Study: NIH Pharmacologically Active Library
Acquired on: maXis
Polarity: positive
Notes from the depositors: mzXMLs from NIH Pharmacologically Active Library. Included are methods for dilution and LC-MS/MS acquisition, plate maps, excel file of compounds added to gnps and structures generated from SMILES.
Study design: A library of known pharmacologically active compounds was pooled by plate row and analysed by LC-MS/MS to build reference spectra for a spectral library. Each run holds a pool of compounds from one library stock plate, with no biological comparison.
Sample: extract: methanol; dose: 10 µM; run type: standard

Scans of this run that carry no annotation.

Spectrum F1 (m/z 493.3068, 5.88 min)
No. m/z rel_int
1 112.8693 140
2 155.0681 143
3 191.0393 184
4 199.1061 134
5 218.9532 157
6 254.9100 137
7 273.8719 140
8 287.0067 160
9 351.8949 151
10 357.1264 146
11 364.0504 163
12 365.1563 169
13 381.1771 131
14 493.3108 999

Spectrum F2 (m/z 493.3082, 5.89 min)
No. m/z rel_int
1 128.9530 164
2 142.0606 153
3 183.1015 164
4 209.1463 205
5 212.1042 181
6 222.1069 160
7 243.1853 153
8 272.1617 160
9 348.1776 153
10 369.1312 252
11 405.1573 164
12 406.0271 164
13 437.1848 167
14 493.3110 999

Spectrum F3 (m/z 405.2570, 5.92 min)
No. m/z rel_int
1 67.9180 336
2 133.0602 424
3 172.0662 433
4 173.0938 398
5 175.9888 327
6 238.8683 354
7 283.2891 345
8 284.2849 354
9 315.9159 469
10 347.2835 416
11 356.1937 389
12 359.2730 327
13 366.1187 398
14 405.2566 999

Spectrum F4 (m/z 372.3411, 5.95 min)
No. m/z rel_int
1 84.9111 67
2 100.1104 216
3 101.1156 54
4 142.1594 999
5 143.1636 103
6 161.1264 67
7 185.0510 54
8 188.9184 53
9 191.1078 59
10 191.1353 54
11 202.1824 176
12 243.0544 56
13 367.9949 54
14 370.3608 305

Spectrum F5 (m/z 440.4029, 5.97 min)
No. m/z rel_int
1 102.0929 193
2 121.0628 179
3 123.1169 179
4 160.1124 175
5 263.1679 165
6 283.2089 193
7 283.2629 999
8 300.2872 547
9 315.1241 165
10 338.0326 168
11 340.3206 876
12 341.3212 680
13 365.1408 179
14 440.4055 407

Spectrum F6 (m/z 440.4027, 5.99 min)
No. m/z rel_int
1 102.0961 511
2 120.0946 273
3 123.0926 261
4 125.9755 308
5 277.2515 279
6 283.2155 267
7 283.2597 645
8 284.2659 558
9 300.2878 320
10 331.0611 267
11 340.3161 999
12 341.3293 267
13 410.2730 279
14 440.4069 360

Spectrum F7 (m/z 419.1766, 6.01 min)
No. m/z rel_int
1 67.0073 321
2 121.0669 276
3 139.9520 241
4 158.0060 211
5 175.1183 226
6 235.1053 211
7 241.0848 236
8 242.9426 241
9 267.9416 226
10 276.1353 281
11 322.0009 261
12 339.2002 241
13 413.1719 221
14 419.1821 999

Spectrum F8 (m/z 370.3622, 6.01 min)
No. m/z rel_int
1 51.0516 228
2 100.1123 258
3 100.1335 183
4 131.1589 180
5 133.1541 183
6 135.1297 172
7 142.1597 999
8 146.9674 176
9 185.0534 232
10 202.1797 172
11 203.1846 195
12 263.9170 217
13 325.0367 206
14 356.9561 195

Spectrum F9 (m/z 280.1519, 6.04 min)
No. m/z rel_int
1 97.8523 448
2 116.9720 392
3 121.0320 496
4 122.0266 687
5 140.0324 336
6 156.1876 328
7 168.0295 999
8 190.9096 384
9 193.0690 392
10 204.1049 368
11 216.0673 336
12 237.1180 328
13 251.1017 336
14 264.0727 384

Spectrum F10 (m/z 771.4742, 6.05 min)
No. m/z rel_int
1 184.1693 860
2 216.1053 739
3 219.1767 880
4 292.9135 840
5 359.1031 719
6 403.2199 699
7 518.1147 779
8 628.3725 739
9 639.7240 840
10 660.9501 799
11 671.2236 940
12 688.4893 999
13 760.9353 979
14 769.3809 799

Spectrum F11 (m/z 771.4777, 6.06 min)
No. m/z rel_int
1 221.0729 119
2 235.0999 125
3 331.1628 132
4 332.1777 141
5 343.2159 138
6 452.0822 135
7 473.1127 132
8 491.9204 128
9 492.3487 122
10 533.0408 138
11 571.8542 119
12 686.3822 166
13 709.8094 122
14 771.4860 999

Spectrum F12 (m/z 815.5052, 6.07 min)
No. m/z rel_int
1 171.0679 85
2 175.1214 104
3 244.1329 85
4 373.0486 87
5 399.9340 79
6 459.3563 89
7 489.4602 87
8 514.7775 91
9 526.0789 79
10 553.6249 112
11 574.0982 83
12 663.2302 85
13 729.4216 129
14 815.5120 999

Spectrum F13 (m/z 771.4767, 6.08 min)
No. m/z rel_int
1 126.0671 42
2 170.0902 39
3 177.9296 39
4 180.0144 42
5 199.0982 56
6 243.0670 41
7 244.1263 56
8 253.0729 37
9 259.1240 46
10 407.8855 42
11 420.2256 49
12 629.0663 40
13 686.3736 56
14 771.4834 999

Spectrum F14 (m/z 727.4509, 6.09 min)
No. m/z rel_int
1 199.0917 824
2 213.1001 377
3 225.1275 386
4 243.1167 377
5 288.9145 394
6 315.1696 456
7 419.1768 999
8 422.3663 508
9 469.9698 368
10 542.1682 430
11 568.8207 386
12 601.3190 394
13 642.3445 640
14 725.7735 386

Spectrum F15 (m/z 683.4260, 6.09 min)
No. m/z rel_int
1 157.0794 87
2 186.0921 79
3 199.0927 74
4 209.0682 111
5 261.1760 72
6 272.1547 72
7 347.1691 82
8 358.3040 85
9 371.1565 125
10 389.4746 74
11 406.3474 79
12 420.1930 100
13 423.0538 75
14 683.4325 999

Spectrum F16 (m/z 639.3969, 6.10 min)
No. m/z rel_int
1 172.9000 108
2 185.0753 99
3 197.7795 95
4 214.1203 101
5 242.1772 95
6 245.0851 97
7 262.2643 106
8 287.1445 196
9 299.0187 138
10 301.1452 124
11 321.2945 131
12 347.1722 97
13 469.4134 113
14 639.4062 999

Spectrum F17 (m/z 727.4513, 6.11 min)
No. m/z rel_int
1 142.0579 76
2 170.0901 53
3 178.1366 40
4 197.0858 31
5 199.0932 56
6 232.0939 45
7 331.1802 52
8 386.0215 35
9 435.2056 35
10 479.2497 47
11 634.3886 34
12 641.3188 40
13 641.3470 86
14 727.4573 999

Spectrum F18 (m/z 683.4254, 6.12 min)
No. m/z rel_int
1 185.0820 36
2 199.0967 36
3 245.0631 32
4 288.9413 32
5 301.1310 60
6 331.1659 49
7 391.1967 32
8 405.1706 34
9 412.1250 32
10 419.2236 40
11 597.3215 59
12 622.7767 32
13 680.5114 33
14 683.4316 999

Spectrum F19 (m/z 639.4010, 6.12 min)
No. m/z rel_int
1 225.0169 51
2 227.1267 64
3 271.1478 94
4 279.0556 81
5 287.1496 61
6 301.1415 102
7 361.1878 141
8 362.1855 55
9 365.2053 58
10 377.1918 59
11 398.8115 59
12 553.2929 79
13 554.3101 75
14 639.4056 999

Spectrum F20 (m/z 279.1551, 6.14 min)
No. m/z rel_int
1 54.0569 41
2 57.9469 35
3 121.0276 126
4 122.0353 58
5 138.1755 40
6 149.0235 999
7 149.1060 35
8 150.0256 135
9 150.0554 39
10 151.0315 83
11 153.0643 35
12 185.0023 42
13 222.7746 37
14 247.0115 37

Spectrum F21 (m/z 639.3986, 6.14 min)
No. m/z rel_int
1 111.0421 29
2 186.0867 46
3 188.0619 43
4 199.0939 58
5 215.0826 39
6 215.1235 28
7 216.0850 31
8 331.1987 30
9 375.2026 44
10 391.1987 30
11 553.2984 67
12 554.3045 47
13 586.2911 38
14 639.4051 999

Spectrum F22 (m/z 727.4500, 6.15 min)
No. m/z rel_int
1 177.1129 118
2 181.0977 110
3 199.0935 108
4 226.9620 137
5 288.9113 110
6 323.2277 108
7 404.3160 126
8 431.0912 110
9 432.9031 137
10 515.3688 113
11 529.1873 126
12 554.7396 110
13 681.7589 116
14 727.4559 999

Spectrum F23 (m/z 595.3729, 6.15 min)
No. m/z rel_int
1 127.0352 45
2 148.9578 50
3 155.0701 74
4 170.0877 46
5 185.0754 45
6 229.1080 45
7 259.1152 54
8 287.1456 71
9 313.0569 51
10 469.2412 56
11 509.2736 107
12 588.3681 45
13 593.3367 52
14 595.3790 999

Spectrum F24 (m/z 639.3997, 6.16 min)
No. m/z rel_int
1 142.0633 28
2 171.0613 48
3 199.0918 41
4 243.1138 59
5 271.1437 39
6 287.1474 60
7 375.1923 66
8 533.7163 27
9 542.5396 28
10 545.3666 32
11 553.3016 67
12 554.2893 34
13 555.3994 27
14 639.4061 999

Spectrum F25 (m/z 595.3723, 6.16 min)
No. m/z rel_int
1 171.0602 72
2 184.1155 30
3 215.0827 50
4 279.9359 29
5 294.3497 30
6 316.9571 32
7 324.7971 29
8 347.1367 30
9 375.1911 36
10 378.3530 30
11 466.7227 34
12 509.2706 150
13 523.2933 34
14 595.3804 999

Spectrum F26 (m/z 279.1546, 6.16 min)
No. m/z rel_int
1 93.0363 93
2 103.0079 75
3 121.0276 428
4 122.0305 73
5 124.0972 114
6 124.9656 70
7 127.0995 75
8 148.9627 76
9 149.0230 999
10 149.0623 75
11 164.1189 78
12 165.0433 70
13 169.9743 83
14 209.9241 76

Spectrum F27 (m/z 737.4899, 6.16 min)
No. m/z rel_int
1 89.9881 742
2 261.0734 606
3 264.9144 621
4 288.9419 999
5 302.1523 666
6 310.8144 969
7 322.1410 621
8 339.2890 636
9 392.1389 681
10 407.4118 636
11 408.4490 742
12 447.2158 802
13 520.7374 742
14 676.7224 621

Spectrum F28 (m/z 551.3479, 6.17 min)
No. m/z rel_int
1 111.0402 77
2 115.9649 90
3 142.0558 80
4 164.0782 85
5 186.0885 87
6 188.0668 80
7 199.1017 129
8 287.1425 134
9 329.8528 80
10 341.9191 95
11 465.2546 119
12 466.2481 82
13 520.9236 90
14 551.3550 999

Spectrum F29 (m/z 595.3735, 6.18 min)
No. m/z rel_int
1 142.0593 35
2 155.0651 53
3 156.0757 47
4 199.0936 36
5 200.1031 40
6 232.0906 39
7 243.1158 84
8 287.1383 54
9 347.1658 51
10 469.2350 39
11 509.2731 76
12 510.2722 36
13 511.2743 39
14 595.3790 999

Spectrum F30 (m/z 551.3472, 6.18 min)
No. m/z rel_int
1 111.0453 90
2 141.0509 54
3 170.0981 39
4 199.0939 43
5 200.0477 42
6 227.1197 39
7 232.0971 41
8 303.1444 95
9 425.2158 43
10 426.2169 44
11 465.2452 126
12 466.2422 45
13 479.2565 45
14 551.3519 999

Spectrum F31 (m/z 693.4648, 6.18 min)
No. m/z rel_int
1 189.0059 789
2 193.0856 854
3 202.1052 854
4 253.1426 644
5 254.0904 854
6 292.1510 789
7 297.0498 725
8 301.1423 757
9 350.7863 854
10 369.1755 741
11 424.7094 661
12 451.3835 725
13 487.2867 999
14 511.1525 693

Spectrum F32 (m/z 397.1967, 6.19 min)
No. m/z rel_int
1 91.0553 309
2 101.0639 223
3 105.0717 218
4 107.0855 999
5 119.0855 563
6 133.0628 654
7 135.0803 331
8 152.9510 259
9 163.1538 191
10 175.1054 209
11 194.1519 191
12 224.1371 223
13 291.1585 218
14 309.8639 263

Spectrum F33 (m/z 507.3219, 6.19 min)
No. m/z rel_int
1 127.0294 599
2 139.0730 586
3 155.1025 639
4 156.0881 613
5 171.0658 613
6 193.0193 653
7 207.0350 666
8 225.8897 559
9 227.1238 613
10 228.0847 586
11 243.1260 866
12 421.2136 999
13 460.1921 599
14 505.3232 932

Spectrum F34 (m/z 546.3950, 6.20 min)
No. m/z rel_int
1 111.8838 786
2 120.9839 539
3 132.0976 618
4 145.0652 505
5 199.0805 550
6 199.9098 505
7 247.2054 999
8 280.0489 618
9 291.2434 584
10 295.8949 573
11 385.6582 730
12 450.8466 629
13 459.9786 573
14 496.2820 561

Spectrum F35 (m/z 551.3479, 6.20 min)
No. m/z rel_int
1 142.0615 52
2 155.0688 51
3 156.0755 86
4 171.0609 88
5 186.0863 48
6 199.0917 133
7 215.0876 71
8 271.1542 66
9 287.1470 86
10 288.1444 59
11 419.1775 46
12 425.2115 48
13 465.2454 123
14 551.3530 999

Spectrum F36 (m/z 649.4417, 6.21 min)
No. m/z rel_int
1 312.2226 39
2 319.1644 36
3 414.0142 34
4 453.0891 42
5 454.9169 59
6 467.7588 47
7 508.1507 45
8 529.1409 32
9 558.2087 32
10 618.4185 32
11 635.8133 42
12 640.1821 47
13 647.5455 46
14 649.4451 999

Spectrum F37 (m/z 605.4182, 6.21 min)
No. m/z rel_int
1 144.0768 53
2 209.1142 46
3 252.0322 55
4 320.1181 57
5 383.1683 46
6 395.1394 59
7 437.2370 58
8 437.2660 57
9 501.0285 56
10 544.9846 53
11 547.4314 52
12 550.7802 53
13 597.9606 47
14 605.4217 999

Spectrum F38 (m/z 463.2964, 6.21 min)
No. m/z rel_int
1 107.0733 89
2 127.0365 95
3 128.0413 102
4 130.1262 83
5 133.9662 108
6 199.0916 141
7 215.0793 93
8 300.8351 100
9 352.1667 93
10 388.2762 83
11 391.2244 112
12 402.1933 100
13 406.1868 91
14 463.3017 999

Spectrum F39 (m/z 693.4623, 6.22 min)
No. m/z rel_int
1 177.0889 549
2 228.9391 400
3 290.9546 370
4 344.2300 490
5 359.0615 430
6 363.1653 500
7 379.8211 390
8 388.2812 420
9 408.3116 549
10 419.1857 430
11 420.1724 410
12 484.9737 410
13 668.6734 380
14 693.4638 999

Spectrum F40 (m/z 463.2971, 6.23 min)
No. m/z rel_int
1 155.0651 65
2 156.0711 53
3 171.0648 46
4 186.0837 69
5 187.0951 49
6 188.0710 46
7 199.0912 126
8 215.0928 93
9 337.1671 53
10 377.1911 62
11 378.2050 45
12 406.2386 46
13 460.3111 62
14 463.3013 999

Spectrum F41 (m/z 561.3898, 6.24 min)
No. m/z rel_int
1 158.0260 33
2 164.9151 28
3 184.8287 26
4 204.9700 27
5 280.0551 26
6 288.0960 26
7 361.1877 26
8 393.2109 28
9 409.0154 36
10 439.6696 28
11 500.0841 28
12 534.3866 29
13 558.0955 26
14 561.3945 999

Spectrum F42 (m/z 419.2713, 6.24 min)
No. m/z rel_int
1 44.9620 92
2 100.1116 105
3 123.0173 116
4 151.1151 118
5 155.0759 126
6 160.9872 105
7 170.9087 111
8 204.0961 116
9 216.7757 105
10 259.1724 101
11 285.0770 98
12 293.1326 180
13 333.1690 122
14 419.2702 999

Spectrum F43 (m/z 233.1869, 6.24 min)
No. m/z rel_int
1 115.0577 278
2 119.0858 232
3 133.0186 273
4 133.0600 232
5 133.1023 232
6 143.0774 278
7 145.0962 258
8 159.1151 402
9 177.1046 237
10 201.1252 438
11 202.1332 433
12 203.1462 412
13 214.8225 237
14 217.1563 999

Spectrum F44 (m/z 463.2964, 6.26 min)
No. m/z rel_int
1 127.0383 76
2 153.9076 76
3 159.9738 71
4 167.0694 70
5 186.0867 80
6 222.0842 78
7 241.8832 104
8 283.0848 75
9 326.8447 76
10 337.1626 171
11 402.2176 81
12 437.0542 80
13 455.3929 70
14 463.3027 999

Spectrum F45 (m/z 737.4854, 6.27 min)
No. m/z rel_int
1 236.9251 978
2 321.1377 659
3 372.1646 999
4 391.1893 914
5 401.2243 978
6 406.8252 680
7 406.8654 893
8 496.7079 659
9 619.4193 680
10 653.2108 786
11 727.4102 723
12 733.5535 595
13 734.4971 850
14 735.4576 680

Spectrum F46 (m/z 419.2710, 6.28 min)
No. m/z rel_int
1 177.9565 199
2 179.8386 192
3 213.0213 156
4 279.8130 181
5 285.1587 156
6 301.8690 188
7 314.2031 185
8 324.0625 164
9 331.2282 174
10 353.2367 213
11 361.1966 228
12 365.1945 206
13 374.0260 156
14 419.2738 999

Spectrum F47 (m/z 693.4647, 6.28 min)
No. m/z rel_int
1 121.0643 999
2 144.0939 999
3 215.1297 823
4 254.9355 744
5 275.9081 803
6 275.9378 940
7 294.9514 666
8 355.2822 725
9 379.1940 744
10 419.1909 744
11 491.7707 725
12 522.9249 823
13 631.7614 823
14 661.9653 940

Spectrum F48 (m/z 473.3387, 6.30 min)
No. m/z rel_int
1 156.8952 54
2 200.1129 54
3 257.1809 55
4 305.1534 54
5 305.1945 51
6 324.2166 48
7 340.9706 55
8 351.1264 49
9 372.1768 48
10 376.2967 59
11 376.7679 48
12 403.2049 52
13 423.1689 51
14 473.3456 999

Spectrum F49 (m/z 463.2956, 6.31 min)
No. m/z rel_int
1 86.0134 919
2 155.0483 819
3 161.0130 759
4 165.0665 799
5 168.1313 739
6 174.1248 999
7 244.1207 939
8 289.9005 819
9 337.1846 839
10 339.1611 819
11 340.2103 819
12 385.1550 979
13 393.2003 759
14 406.3765 919

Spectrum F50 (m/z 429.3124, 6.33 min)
No. m/z rel_int
1 125.0570 96
2 154.9367 82
3 156.1356 90
4 186.0897 107
5 194.8684 80
6 215.0274 82
7 219.1240 96
8 261.1379 166
9 282.1951 100
10 290.9077 76
11 296.9817 92
12 406.9301 82
13 413.6588 90
14 429.3183 999

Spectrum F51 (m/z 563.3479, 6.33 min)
No. m/z rel_int
1 98.8909 47
2 99.0532 55
3 225.8781 45
4 239.1979 44
5 262.1552 47
6 269.9204 46
7 293.1717 999
8 294.1787 268
9 305.8344 45
10 368.1710 48
11 417.8795 45
12 418.0056 56
13 438.0164 50
14 561.3975 306

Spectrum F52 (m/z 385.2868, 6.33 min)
No. m/z rel_int
1 138.0611 241
2 178.0865 175
3 185.0691 175
4 186.0897 163
5 191.8848 183
6 197.0248 171
7 197.9171 167
8 207.9793 179
9 234.1518 245
10 246.9055 194
11 254.1479 163
12 294.1689 183
13 356.2393 194
14 385.2881 999

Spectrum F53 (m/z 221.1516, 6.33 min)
No. m/z rel_int
1 93.0729 619
2 105.0678 489
3 107.0864 543
4 119.0826 456
5 121.0607 999
6 130.0743 456
7 133.1010 586
8 134.9474 532
9 137.1085 565
10 145.1062 456
11 148.1162 521
12 163.1160 771
13 174.9872 510
14 175.1531 500

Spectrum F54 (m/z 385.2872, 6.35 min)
No. m/z rel_int
1 98.1066 148
2 124.1105 116
3 154.0880 116
4 167.0720 170
5 187.0574 151
6 190.9428 157
7 254.1858 119
8 277.1389 141
9 314.8839 138
10 315.1984 97
11 315.8524 97
12 339.2339 122
13 359.8847 138
14 385.2877 999

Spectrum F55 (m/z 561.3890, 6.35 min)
No. m/z rel_int
1 45.0182 103
2 111.0014 103
3 121.1001 94
4 197.9617 115
5 198.0121 118
6 222.9738 101
7 277.9380 94
8 293.1667 179
9 340.9150 96
10 407.7252 94
11 419.1985 118
12 422.2890 134
13 479.1449 92
14 561.3958 999

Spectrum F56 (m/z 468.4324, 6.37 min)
No. m/z rel_int
1 102.0927 281
2 137.0221 101
3 153.0889 105
4 228.0727 114
5 286.7197 91
6 311.2930 999
7 312.2983 367
8 328.3203 142
9 329.3370 95
10 368.3143 95
11 368.3525 611
12 369.3506 167
13 412.3765 178
14 468.4373 171

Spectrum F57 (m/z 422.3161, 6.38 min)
No. m/z rel_int
1 130.0831 353
2 159.1190 340
3 162.1258 273
4 171.1224 300
5 181.0735 260
6 255.1448 260
7 291.2332 293
8 293.1521 266
9 313.2153 360
10 335.3007 286
11 361.9490 280
12 376.3160 999
13 404.3279 300
14 419.2852 306

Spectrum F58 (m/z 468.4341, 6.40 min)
No. m/z rel_int
1 102.0918 200
2 108.0807 103
3 109.1053 105
4 121.1020 111
5 223.7765 118
6 311.2929 999
7 312.3000 669
8 328.3198 195
9 329.3200 156
10 354.3448 107
11 368.3514 980
12 369.3542 290
13 370.3598 124
14 468.4352 183

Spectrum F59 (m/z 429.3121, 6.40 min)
No. m/z rel_int
1 168.8593 83
2 180.9850 81
3 198.1238 81
4 224.2591 87
5 251.0756 89
6 271.0392 83
7 281.0554 93
8 294.9573 81
9 311.2982 83
10 337.1689 95
11 414.0019 105
12 425.9651 83
13 426.9186 77
14 429.3168 999

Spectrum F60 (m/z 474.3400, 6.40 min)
No. m/z rel_int
1 161.0630 999
2 165.0583 732
3 179.1501 732
4 190.0716 839
5 218.0171 767
6 238.1733 928
7 238.8834 964
8 277.0920 767
9 296.0145 714
10 329.2307 714
11 339.2297 767
12 368.1395 749
13 395.1828 749
14 472.7393 803

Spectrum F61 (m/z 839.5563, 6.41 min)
No. m/z rel_int
1 111.0809 205
2 133.0853 281
3 158.9607 221
4 226.9497 205
5 300.9247 221
6 337.1214 281
7 349.1737 302
8 361.8729 211
9 370.2084 221
10 374.8490 216
11 463.9695 227
12 575.5045 221
13 684.9942 227
14 839.5621 999

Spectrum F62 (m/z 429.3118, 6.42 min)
No. m/z rel_int
1 103.0969 50
2 132.0930 52
3 150.0870 52
4 155.0529 57
5 207.0557 47
6 215.1642 59
7 244.1201 49
8 248.2234 62
9 266.1563 58
10 270.8723 47
11 283.0144 47
12 302.1865 56
13 315.1380 60
14 429.3160 999

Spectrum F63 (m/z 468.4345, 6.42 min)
No. m/z rel_int
1 102.0688 231
2 102.0950 231
3 123.1160 220
4 124.1126 258
5 176.9830 231
6 204.0452 263
7 295.1114 263
8 311.2905 999
9 311.3406 269
10 362.1572 274
11 367.8916 252
12 368.3479 650
13 369.3525 795
14 413.2534 279

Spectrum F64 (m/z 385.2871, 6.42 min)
No. m/z rel_int
1 109.0648 155
2 116.1018 128
3 126.1185 171
4 181.0494 144
5 188.0521 163
6 192.8174 159
7 235.1056 132
8 241.1129 218
9 261.0634 175
10 266.2018 144
11 266.2310 175
12 302.2073 159
13 309.2075 194
14 385.2898 999

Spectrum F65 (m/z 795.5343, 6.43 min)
No. m/z rel_int
1 357.1671 66
2 371.1744 60
3 376.8790 60
4 380.8344 60
5 421.2912 64
6 548.5825 68
7 570.0081 107
8 585.7203 61
9 602.6082 80
10 626.4781 79
11 683.8076 77
12 775.5435 63
13 778.0398 71
14 795.5428 999

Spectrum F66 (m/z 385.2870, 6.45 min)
No. m/z rel_int
1 103.0626 136
2 107.0487 89
3 109.0694 86
4 116.9914 113
5 126.0045 105
6 132.8766 84
7 159.1165 82
8 180.8781 103
9 249.1149 95
10 271.1215 115
11 290.9684 103
12 293.1453 134
13 309.1979 138
14 385.2921 999

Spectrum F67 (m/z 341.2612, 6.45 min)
No. m/z rel_int
1 80.9205 242
2 109.0410 290
3 115.0640 414
4 173.9564 296
5 209.1662 219
6 215.0884 260
7 218.0555 248
8 232.9318 225
9 233.1931 278
10 240.0942 242
11 243.1726 219
12 298.1590 207
13 316.1070 242
14 341.2601 999

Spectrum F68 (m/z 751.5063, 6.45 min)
No. m/z rel_int
1 123.0771 35
2 271.1542 39
3 316.1034 40
4 350.1678 39
5 387.3722 34
6 388.7563 43
7 392.3002 39
8 424.3363 36
9 430.2196 36
10 465.2400 37
11 533.4216 38
12 625.8956 36
13 748.4636 38
14 751.5175 999

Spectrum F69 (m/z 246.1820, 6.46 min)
No. m/z rel_int
1 119.0868 130
2 121.1328 130
3 123.0152 122
4 132.0862 145
5 163.0852 130
6 174.1328 130
7 185.0483 140
8 189.1127 140
9 194.1353 127
10 218.1525 125
11 230.1545 999
12 231.1603 688
13 232.1639 197
14 246.1827 625

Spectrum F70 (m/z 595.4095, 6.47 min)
No. m/z rel_int
1 111.1220 84
2 116.9246 75
3 221.1732 75
4 239.1605 84
5 246.7924 75
6 309.2036 999
7 310.2083 385
8 311.2493 149
9 339.1786 104
10 349.1070 80
11 381.4134 92
12 441.2792 77
13 459.2105 87
14 491.9285 79

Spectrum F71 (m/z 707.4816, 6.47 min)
No. m/z rel_int
1 319.9402 21
2 363.1920 19
3 372.0722 22
4 377.1650 19
5 423.2708 19
6 449.7105 18
7 525.2899 37
8 561.4160 19
9 566.7624 21
10 638.3657 19
11 653.7040 19
12 662.4554 19
13 704.9594 22
14 707.4868 999

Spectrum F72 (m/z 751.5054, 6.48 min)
No. m/z rel_int
1 126.0313 214
2 137.1176 400
3 194.8569 234
4 236.0618 273
5 275.2730 224
6 324.1872 210
7 429.3488 210
8 455.8897 200
9 464.7634 268
10 522.7417 219
11 604.7061 200
12 688.4738 249
13 709.3948 210
14 751.5040 999

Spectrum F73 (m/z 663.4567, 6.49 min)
No. m/z rel_int
1 159.1131 14
2 183.1147 14
3 236.9832 13
4 264.1339 15
5 297.9492 14
6 376.2438 14
7 377.1718 31
8 383.1295 14
9 441.7350 13
10 481.2625 22
11 587.0264 18
12 596.3315 13
13 661.2572 15
14 663.4652 999

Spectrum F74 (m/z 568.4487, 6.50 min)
No. m/z rel_int
1 123.1158 411
2 179.0780 214
3 210.0738 251
4 215.1701 235
5 237.0996 240
6 284.1841 305
7 311.2964 999
8 325.2380 219
9 328.3132 267
10 332.9104 262
11 362.1609 267
12 368.3528 887
13 369.3459 465
14 432.7703 235

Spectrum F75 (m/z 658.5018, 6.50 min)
No. m/z rel_int
1 133.0873 999
2 161.1136 546
3 177.1154 883
4 232.1547 604
5 301.1425 639
6 327.1900 569
7 335.1876 616
8 376.2451 523
9 411.8182 558
10 426.2037 534
11 470.5482 593
12 481.2772 500
13 511.5800 534
14 633.2365 558

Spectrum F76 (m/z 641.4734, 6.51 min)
No. m/z rel_int
1 133.0841 410
2 177.1181 401
3 271.0492 384
4 283.0713 500
5 283.1684 455
6 293.1793 428
7 298.9601 419
8 363.1730 428
9 369.2175 464
10 376.2479 999
11 377.1721 490
12 383.1957 401
13 491.3018 464
14 527.2382 401

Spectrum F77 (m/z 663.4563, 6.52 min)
No. m/z rel_int
1 205.0814 30
2 265.9648 29
3 292.6955 43
4 351.9055 30
5 363.0744 34
6 376.2437 62
7 391.1930 29
8 420.8215 34
9 451.2059 30
10 482.2710 31
11 497.3466 30
12 521.5410 33
13 545.1475 30
14 663.4623 999

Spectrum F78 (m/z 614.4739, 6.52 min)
No. m/z rel_int
1 133.0891 876
2 149.1521 999
3 169.8178 784
4 175.1370 630
5 193.1382 907
6 220.9009 799
7 277.2115 722
8 296.9949 630
9 300.9112 753
10 311.2962 768
11 446.5126 645
12 458.3707 661
13 568.8539 661
14 612.4836 615

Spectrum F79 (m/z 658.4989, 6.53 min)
No. m/z rel_int
1 134.0884 661
2 135.0049 545
3 281.1424 467
4 326.9417 493
5 392.3079 480
6 397.2631 493
7 433.2425 558
8 467.1393 545
9 477.7904 506
10 505.6952 649
11 555.2925 545
12 570.2695 700
13 599.5388 480
14 656.3784 999

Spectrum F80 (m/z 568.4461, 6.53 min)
No. m/z rel_int
1 102.0950 292
2 133.0841 335
3 158.9693 416
4 283.1784 329
5 311.2914 348
6 311.3230 354
7 313.2047 267
8 328.3359 279
9 346.0087 329
10 368.3481 999
11 425.2017 279
12 490.7549 285
13 551.3364 335
14 564.0128 273

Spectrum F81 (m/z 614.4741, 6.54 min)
No. m/z rel_int
1 126.0919 910
2 137.9068 686
3 184.8889 879
4 216.9111 716
5 271.1102 790
6 288.2118 597
7 347.1543 626
8 371.8349 731
9 394.3376 775
10 415.2307 626
11 454.8415 775
12 488.7781 656
13 531.2870 626
14 611.8594 999

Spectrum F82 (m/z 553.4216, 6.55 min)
No. m/z rel_int
1 77.8791 395
2 95.0127 437
3 129.0503 495
4 129.0864 428
5 133.0882 999
6 265.1803 395
7 290.9145 420
8 309.1956 411
9 316.1853 344
10 322.0055 369
11 340.8565 361
12 365.7842 353
13 389.2594 369
14 550.6367 479

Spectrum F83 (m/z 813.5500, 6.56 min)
No. m/z rel_int
1 155.9517 832
2 184.8889 681
3 192.8289 727
4 258.9009 999
5 268.9567 545
6 306.8586 560
7 309.1991 590
8 321.2349 560
9 326.8811 590
10 485.8300 651
11 508.8116 545
12 554.1873 590
13 611.7758 681
14 758.7643 651

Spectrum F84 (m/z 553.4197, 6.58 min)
No. m/z rel_int
1 140.9054 802
2 147.0717 786
3 184.0752 835
4 216.1363 720
5 227.1184 753
6 249.1060 688
7 257.2448 802
8 266.9921 786
9 357.2094 704
10 361.1853 704
11 361.2383 688
12 470.3608 786
13 504.3322 753
14 551.3125 999

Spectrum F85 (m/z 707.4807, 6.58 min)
No. m/z rel_int
1 229.9678 197
2 340.3094 148
3 353.1994 141
4 357.0853 138
5 361.1626 171
6 374.1839 161
7 374.3263 131
8 382.1688 145
9 387.0832 131
10 413.1613 128
11 599.0287 151
12 661.4585 155
13 665.4778 155
14 707.4864 999

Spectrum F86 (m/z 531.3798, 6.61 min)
No. m/z rel_int
1 209.0942 156
2 211.0587 173
3 212.1677 335
4 216.1347 159
5 278.2332 169
6 280.1621 149
7 286.3357 180
8 317.0844 203
9 331.1370 169
10 333.4045 169
11 371.1707 156
12 405.7259 190
13 466.2451 159
14 531.3832 999

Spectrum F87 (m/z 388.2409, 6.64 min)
No. m/z rel_int
1 71.8897 210
2 133.0991 183
3 134.0968 268
4 148.1104 299
5 149.0265 245
6 149.0978 280
7 150.0966 202
8 166.1371 190
9 176.1096 999
10 177.1100 198
11 216.0999 315
12 217.1071 179
13 276.1161 264
14 388.2448 723

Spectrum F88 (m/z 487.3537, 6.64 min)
No. m/z rel_int
1 157.9086 175
2 161.0529 124
3 165.0456 113
4 207.0069 119
5 240.9150 138
6 259.7817 133
7 307.2590 119
8 331.2128 119
9 331.8833 113
10 345.8937 138
11 360.1447 166
12 362.7860 121
13 402.9440 116
14 487.3601 999

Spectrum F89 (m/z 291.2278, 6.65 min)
No. m/z rel_int
1 113.0763 505
2 114.9508 344
3 121.0605 505
4 122.1007 430
5 123.9972 473
6 124.1103 398
7 141.0704 398
8 142.0769 462
9 162.1029 483
10 176.1419 354
11 178.0755 344
12 179.1066 999
13 230.1573 473
14 262.1643 526

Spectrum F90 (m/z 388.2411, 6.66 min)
No. m/z rel_int
1 95.0959 447
2 122.1140 342
3 134.0921 381
4 148.1209 335
5 159.0261 381
6 176.1068 717
7 192.1464 368
8 194.1164 605
9 271.1541 381
10 276.1228 999
11 296.3244 559
12 368.2543 342
13 380.2869 342
14 388.2443 480

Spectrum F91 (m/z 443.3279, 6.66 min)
No. m/z rel_int
1 107.9649 944
2 128.9867 740
3 175.0132 685
4 184.0775 703
5 185.1267 962
6 187.1062 685
7 187.1307 759
8 241.9233 814
9 261.1245 722
10 267.0500 870
11 273.1241 851
12 281.8470 999
13 332.1446 814
14 357.1634 888
